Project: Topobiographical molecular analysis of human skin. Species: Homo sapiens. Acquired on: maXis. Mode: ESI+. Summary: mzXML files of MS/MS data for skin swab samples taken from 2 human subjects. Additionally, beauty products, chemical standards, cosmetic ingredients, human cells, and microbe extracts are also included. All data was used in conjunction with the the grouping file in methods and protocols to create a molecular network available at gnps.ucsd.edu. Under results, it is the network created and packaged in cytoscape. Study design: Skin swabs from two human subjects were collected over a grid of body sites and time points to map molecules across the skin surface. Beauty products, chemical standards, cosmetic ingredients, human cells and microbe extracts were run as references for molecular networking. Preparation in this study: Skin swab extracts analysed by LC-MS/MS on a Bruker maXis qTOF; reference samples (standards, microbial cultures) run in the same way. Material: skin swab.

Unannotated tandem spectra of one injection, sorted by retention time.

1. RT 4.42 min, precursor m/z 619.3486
mass: [119.0891, 247.0952, 275.0907, 327.8409, 348.2047, 365.1377, 366.1395, 381.1849, 457.2909, 617.3373]
rel_int: [64, 67, 64, 67, 62, 64, 90, 67, 88, 100]

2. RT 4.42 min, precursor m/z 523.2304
mass: [161.0970, 279.1588, 297.1367, 355.1702, 362.1328, 385.2053, 463.1995, 506.2151, 521.3051, 521.3382]
rel_int: [50, 50, 59, 48, 46, 46, 89, 52, 70, 100]

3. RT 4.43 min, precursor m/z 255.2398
mass: [103.0784, 105.0337, 117.0904, 143.0990, 149.1346, 163.0743, 163.1441, 164.0784, 177.0940, 239.1249]
rel_int: [7, 25, 11, 7, 8, 100, 12, 17, 11, 14]

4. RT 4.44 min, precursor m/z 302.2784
mass: [95.0836, 163.0741, 234.2260, 236.2346, 237.2361, 249.2243, 264.2309, 266.2466, 267.2489, 284.2579]
rel_int: [12, 7, 8, 21, 6, 8, 7, 100, 25, 8]

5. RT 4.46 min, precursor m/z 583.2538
mass: [105.0732, 128.0597, 159.1194, 261.1054, 275.1962, 345.1649, 523.2156, 581.1992, 581.2913, 581.3770]
rel_int: [82, 100, 80, 89, 65, 69, 84, 69, 80, 62]

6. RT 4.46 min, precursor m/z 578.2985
mass: [159.1163, 201.1244, 261.1111, 261.1476, 321.1670, 337.1051, 338.1093, 365.1348, 381.1916, 441.2116]
rel_int: [23, 41, 27, 28, 33, 60, 25, 22, 22, 100]

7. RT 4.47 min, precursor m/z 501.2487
mass: [201.1255, 233.0787, 253.1378, 261.1096, 261.1492, 262.1109, 263.1149, 485.2711, 498.1920, 499.1992]
rel_int: [11, 6, 6, 100, 6, 27, 14, 8, 7, 6]

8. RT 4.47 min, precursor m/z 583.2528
mass: [111.0811, 128.0646, 143.0813, 245.1317, 261.1011, 349.2013, 382.3520, 531.3242, 580.3514, 581.3608]
rel_int: [38, 37, 100, 48, 76, 34, 37, 44, 61, 97]

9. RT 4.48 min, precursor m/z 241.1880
mass: [77.0404, 105.0335, 106.0358, 107.0841, 117.0927, 125.0940, 126.0971, 163.0746, 164.0771, 167.1132]
rel_int: [8, 77, 18, 10, 8, 14, 13, 100, 17, 9]

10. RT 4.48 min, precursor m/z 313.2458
mass: [105.0326, 149.0588, 163.0744, 169.1224, 179.1055, 229.1948, 276.2055, 277.2163, 293.2105, 295.2273]
rel_int: [37, 100, 20, 12, 12, 11, 11, 29, 13, 13]

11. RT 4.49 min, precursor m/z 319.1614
mass: [125.1000, 129.0532, 135.1190, 146.0170, 155.1068, 171.1340, 186.0726, 211.0983, 267.1970, 290.1652]
rel_int: [47, 100, 49, 53, 56, 77, 46, 67, 61, 47]

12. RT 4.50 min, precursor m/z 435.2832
mass: [119.0825, 149.0917, 206.1227, 214.0275, 240.1020, 286.1553, 289.1297, 316.1429, 377.1867, 433.2555]
rel_int: [33, 32, 34, 32, 32, 34, 37, 32, 32, 100]
